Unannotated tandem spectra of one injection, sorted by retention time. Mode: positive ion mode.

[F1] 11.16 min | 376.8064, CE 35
mz,intensity
212.9454,48
214.8728,167
256.9746,47
286.7574,35
290.6960,148
292.8320,669
317.0060,999
359.0484,282

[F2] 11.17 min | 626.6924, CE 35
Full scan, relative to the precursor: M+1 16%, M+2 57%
mz,intensity
290.8080,24
458.7173,118
460.7084,27
520.5786,57
542.4948,999

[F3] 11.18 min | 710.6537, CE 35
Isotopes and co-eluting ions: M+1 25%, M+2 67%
mz,intensity
290.7721,46
458.4737,247
539.7875,28
541.8384,176
542.5222,713
544.6309,25
603.8622,27
604.5699,122
623.7030,109
625.7763,999
626.7657,208
650.5706,35

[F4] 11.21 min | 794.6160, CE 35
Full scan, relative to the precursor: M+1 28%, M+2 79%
mz,intensity
290.8406,42
458.5582,174
542.4728,999
625.8770,114
626.5152,340
688.2928,30
709.4028,62
710.2191,691
748.4665,25

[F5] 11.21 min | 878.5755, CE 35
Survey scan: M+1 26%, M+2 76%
mz,intensity
290.7808,75
541.7747,29
542.4119,883
626.2270,373
709.7083,133
710.3980,559
712.3073,56
794.1990,999
832.3281,24

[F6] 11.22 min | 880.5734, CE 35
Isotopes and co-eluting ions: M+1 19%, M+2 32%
mz,intensity
542.4865,417
543.8060,48
544.5153,828
626.3619,108
627.6730,48
628.4384,268
710.2488,197
711.8096,238
712.4233,689
714.3193,45
794.2228,108
795.6904,308
796.3149,999
834.5130,66

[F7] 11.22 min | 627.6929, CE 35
mz,intensity
458.0440,304
459.2343,68
460.0516,51
465.1335,74
481.0952,36
521.6955,55
542.5755,300
543.6231,999

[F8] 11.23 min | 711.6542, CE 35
mz,intensity
458.7567,98
459.6697,95
484.9272,83
542.3615,249
543.2221,264
544.0228,226
603.0686,66
604.4774,424
625.6861,247
626.7744,999
627.6552,719
646.7040,69
650.6885,62
664.8616,43

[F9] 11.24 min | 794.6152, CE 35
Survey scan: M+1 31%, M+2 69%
mz,intensity
290.8425,50
542.5158,999
625.8237,100
626.4609,312
688.1680,23
709.1678,25
710.1807,702

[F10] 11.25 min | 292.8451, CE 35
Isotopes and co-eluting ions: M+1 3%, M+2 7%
mz,intensity
206.8333,324
208.8075,999

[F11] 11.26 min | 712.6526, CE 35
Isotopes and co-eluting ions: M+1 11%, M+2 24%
mz,intensity
458.4780,65
460.6575,50
542.4321,288
543.4499,83
544.6099,999
546.3066,37
591.2928,27
604.6061,25
625.8702,136
627.8188,491
628.5458,574
651.7610,50
666.5436,80

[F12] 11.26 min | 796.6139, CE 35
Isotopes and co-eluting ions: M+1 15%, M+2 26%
mz,intensity
458.4855,99
542.4937,461
544.4598,999
626.3627,155
628.3210,493
666.6404,36
710.1702,102
711.4457,47
712.3450,939
750.5850,98

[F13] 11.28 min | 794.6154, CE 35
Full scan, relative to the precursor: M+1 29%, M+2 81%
mz,intensity
290.7367,56
374.6901,21
458.5623,201
542.4393,999
625.7466,65
626.4783,400
709.3892,49
710.2408,660

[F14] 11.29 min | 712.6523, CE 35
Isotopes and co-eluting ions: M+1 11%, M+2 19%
mz,intensity
290.9207,36
458.4459,107
460.4000,306
541.9443,74
542.5926,82
544.2288,543
544.9026,252
582.7497,36
603.3128,34
606.5703,73
625.7844,185
627.9133,999
628.6752,899
666.6240,107

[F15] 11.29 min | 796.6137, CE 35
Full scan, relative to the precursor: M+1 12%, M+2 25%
mz,intensity
290.7390,73
292.7224,20
458.5367,133
542.3998,401
544.4927,999
626.3306,112
627.7618,102
628.4885,420
666.5286,22
710.2795,106
711.7250,215
712.4348,780
750.5875,88

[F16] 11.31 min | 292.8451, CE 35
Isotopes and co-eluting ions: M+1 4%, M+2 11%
mz,intensity
206.8615,314
208.7719,999

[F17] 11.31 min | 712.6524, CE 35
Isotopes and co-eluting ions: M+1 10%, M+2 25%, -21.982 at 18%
mz,intensity
290.9411,108
414.2100,29
460.6578,210
542.3238,272
544.1065,326
544.7745,796
581.9481,49
592.6539,22
625.6474,126
627.6857,598
628.6581,999
666.5045,208
689.2044,110

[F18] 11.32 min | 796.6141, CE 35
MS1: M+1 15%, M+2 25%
mz,intensity
290.8175,31
292.8175,24
458.6752,98
542.4434,440
544.4325,999
626.2869,140
628.3212,512
666.6973,35
710.3565,132
711.6550,103
712.4222,843
750.4993,55

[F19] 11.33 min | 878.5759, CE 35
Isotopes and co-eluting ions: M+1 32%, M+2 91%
mz,intensity
290.8232,55
374.4601,22
458.4717,163
542.4649,999
625.8534,81
626.4720,354
709.3838,37
710.3196,813
793.6398,284
794.2745,697

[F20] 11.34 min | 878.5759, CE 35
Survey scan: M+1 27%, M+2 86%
mz,intensity
290.8978,39
458.4891,226
542.5685,999
626.2689,370
709.4380,71
710.3437,718
748.6157,26
793.5175,163
794.3028,854
832.3238,41

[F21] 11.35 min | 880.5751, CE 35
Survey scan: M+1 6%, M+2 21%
mz,intensity
458.5320,144
460.6689,214
542.4794,413
544.4810,769
626.3758,94
627.8481,76
628.4938,309
710.3503,214
712.1867,822
750.6496,63
794.3595,89
795.6639,173
796.3626,999
834.4522,56

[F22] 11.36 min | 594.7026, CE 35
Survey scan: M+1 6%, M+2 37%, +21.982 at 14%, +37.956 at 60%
mz,intensity
192.9957,24
415.1221,999
508.7967,58
510.7637,386
571.4099,26
577.1628,28

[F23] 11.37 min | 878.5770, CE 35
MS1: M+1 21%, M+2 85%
mz,intensity
290.7506,114
457.9438,22
458.5507,235
541.8932,106
542.5527,994
625.6857,33
626.4217,390
709.7287,165
710.3741,819
793.3816,71
794.2364,999

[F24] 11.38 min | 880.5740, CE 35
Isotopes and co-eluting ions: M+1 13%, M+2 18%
mz,intensity
290.7893,65
458.5630,91
541.9436,34
542.6019,360
544.4822,832
626.2159,148
628.3412,277
710.2277,173
711.5893,150
712.3273,766
794.2690,112
795.6317,171
796.2755,999
834.3970,60

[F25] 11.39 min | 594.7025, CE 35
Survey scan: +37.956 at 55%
mz,intensity
402.1100,27
415.0714,999
495.1505,22
508.6220,51
510.6760,448
577.2654,49

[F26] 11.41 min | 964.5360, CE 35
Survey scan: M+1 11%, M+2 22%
mz,intensity
292.6930,184
626.2900,185
712.2393,114
796.3265,96
880.4991,999
918.5402,111
922.6332,309
946.2476,104

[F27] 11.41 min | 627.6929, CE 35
mz,intensity
541.9095,77
543.6407,999

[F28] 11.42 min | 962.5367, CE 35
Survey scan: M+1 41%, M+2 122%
mz,intensity
626.8123,170
794.1589,436
876.3849,231
877.8845,843
878.5783,999

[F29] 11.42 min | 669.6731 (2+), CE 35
mz,intensity
252.9581,678
404.7744,370
415.1921,274
584.9139,536
585.6516,999
595.0236,149
609.2693,275

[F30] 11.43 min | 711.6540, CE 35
mz,intensity
541.8658,197
543.7101,292
572.8955,199
625.0748,241
626.9019,999
628.0389,591

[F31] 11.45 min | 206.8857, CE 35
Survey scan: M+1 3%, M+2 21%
mz,intensity
122.8226,999

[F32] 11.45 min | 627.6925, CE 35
mz,intensity
458.0311,617
459.5934,233
542.6441,267
543.6475,999

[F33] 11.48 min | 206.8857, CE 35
mz,intensity
122.8201,999

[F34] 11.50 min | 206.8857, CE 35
mz,intensity
122.7651,999

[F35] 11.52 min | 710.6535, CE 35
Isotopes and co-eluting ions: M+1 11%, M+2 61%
mz,intensity
290.8319,58
458.1524,135
458.8693,127
539.9539,46
542.4671,999
564.6683,21
604.0172,24
624.5317,35
625.8646,241
626.5544,112

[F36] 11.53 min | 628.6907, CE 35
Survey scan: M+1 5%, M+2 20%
mz,intensity
206.8214,24
292.9097,59
406.3314,30
457.1397,25
460.4622,221
470.8852,36
542.3766,33
544.4957,999
545.1054,52
582.7562,59

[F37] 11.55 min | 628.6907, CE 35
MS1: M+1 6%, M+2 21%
mz,intensity
293.0061,83
457.2568,26
498.7232,73
542.4153,79
544.0536,323
544.7428,999
582.6440,167

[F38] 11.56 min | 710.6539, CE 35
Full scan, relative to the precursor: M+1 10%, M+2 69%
mz,intensity
290.6883,50
458.4983,143
477.7238,46
538.8754,37
541.8594,315
542.5458,999
552.7778,35
566.8594,68
577.8769,73
625.6951,507
626.5847,527
627.2094,48
664.3870,131
665.0723,37

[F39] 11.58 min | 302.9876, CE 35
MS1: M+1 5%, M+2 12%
mz,intensity
100.8807,29
112.0294,22
122.8455,999
167.9971,25
214.2339,35
218.8897,277
227.1029,186
228.7981,56
232.1578,68
240.0841,50
259.0789,45
260.0885,35
285.1787,178
286.3055,217

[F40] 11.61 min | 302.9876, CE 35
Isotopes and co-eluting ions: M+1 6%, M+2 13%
mz,intensity
122.8466,999
218.8762,56
231.0688,90
242.0319,45
256.1407,26
266.2243,24
267.1562,65
273.2333,69
274.1868,39
285.1586,219
286.1965,156

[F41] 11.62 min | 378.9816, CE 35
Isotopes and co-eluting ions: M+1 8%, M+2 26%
mz,intensity
208.8848,999

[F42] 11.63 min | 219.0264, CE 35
mz,intensity
83.8975,40
89.0735,126
130.0014,548
144.8948,43
147.0415,35
159.1901,152
172.0856,24
189.1460,999
190.9733,66
200.2360,132
201.2329,327

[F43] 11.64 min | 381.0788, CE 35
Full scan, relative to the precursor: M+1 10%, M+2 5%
mz,intensity
208.9460,210
210.1131,90
210.9351,265
247.8691,999
248.9848,118

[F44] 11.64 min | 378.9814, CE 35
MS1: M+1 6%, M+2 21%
mz,intensity
208.9691,999

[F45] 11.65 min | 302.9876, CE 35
mz,intensity
122.8591,206
171.0007,256
171.9945,83
186.0133,125
187.1827,153
242.0367,159
257.9590,230
258.9623,163
268.1623,90
273.1287,87
284.2607,444
285.1658,999
286.0799,762
288.2280,86

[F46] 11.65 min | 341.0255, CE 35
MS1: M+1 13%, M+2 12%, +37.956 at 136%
mz,intensity
208.9863,999
281.0962,23
322.0671,20
323.0175,110
324.0261,120

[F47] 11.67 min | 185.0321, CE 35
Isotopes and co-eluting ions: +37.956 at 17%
mz,intensity
166.9441,999
167.9909,197

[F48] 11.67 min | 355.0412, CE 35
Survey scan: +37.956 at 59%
mz,intensity
165.1872,47
192.8334,133
208.8907,276
222.8802,129
239.9908,70
250.1209,296
271.1081,87
283.1129,50
294.0734,72
311.0536,165
327.3944,89
331.0424,273
337.1124,921
338.0648,999

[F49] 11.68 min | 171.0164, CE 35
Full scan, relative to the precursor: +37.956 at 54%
mz,intensity
80.9901,22
89.0428,28
99.0021,53
109.0352,59
124.0570,392
125.0274,113
152.0925,29
154.0015,999

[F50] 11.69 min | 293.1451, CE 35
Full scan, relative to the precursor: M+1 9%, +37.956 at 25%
mz,intensity
111.0611,23
130.0397,72
147.0834,999
157.8123,30
188.0314,22
193.1423,23
199.0705,30
209.1480,101
229.0516,22
231.0536,49
231.8831,47
262.8377,27
275.0858,110
276.1455,46

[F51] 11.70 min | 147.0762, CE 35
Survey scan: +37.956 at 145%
mz,intensity
129.9584,999

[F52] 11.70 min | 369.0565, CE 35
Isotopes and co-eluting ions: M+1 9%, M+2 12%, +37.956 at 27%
mz,intensity
222.9918,999
253.9407,37
271.2473,28
278.1563,27
308.9934,47
350.9521,173
352.1972,31

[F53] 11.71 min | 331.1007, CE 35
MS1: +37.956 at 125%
mz,intensity
150.9959,25
169.0656,34
185.0394,53
313.1870,184
314.1385,999

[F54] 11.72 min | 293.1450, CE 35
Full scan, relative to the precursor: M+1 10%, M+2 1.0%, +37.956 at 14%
mz,intensity
130.0191,61
147.0454,999
275.0984,30

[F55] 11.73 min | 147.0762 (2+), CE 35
mz,intensity
129.8940,999

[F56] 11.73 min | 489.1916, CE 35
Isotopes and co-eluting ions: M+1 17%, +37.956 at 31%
mz,intensity
146.9861,999
223.2060,190
268.8329,104
278.2204,122
305.8270,484
360.1312,123
397.1952,93
400.2157,103
428.7223,142
445.2157,320
470.2694,93

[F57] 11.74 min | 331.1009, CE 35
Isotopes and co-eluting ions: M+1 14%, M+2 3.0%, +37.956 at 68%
mz,intensity
169.0252,43
185.0162,71
313.1259,229
314.2215,999

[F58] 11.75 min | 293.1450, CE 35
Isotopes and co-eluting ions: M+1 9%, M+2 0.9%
mz,intensity
130.0707,49
147.0413,999
275.0640,23

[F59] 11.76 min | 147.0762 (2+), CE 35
mz,intensity
129.9388,999

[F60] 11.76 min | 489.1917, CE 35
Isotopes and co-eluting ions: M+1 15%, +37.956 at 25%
mz,intensity
147.0922,405
328.0797,485
343.1239,999
442.7739,226
444.0227,264
453.2732,266

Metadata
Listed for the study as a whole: Petroselinum crispum, blank sample
MS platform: LTQ-FT (Thermo Fisher Scientific)
This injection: cultivar: Paramount; treatment: greenhouse grown, 34S labeled; tissue: shoot; organism: Petroselinum crispum
Title: LC-MS analysis of parsley
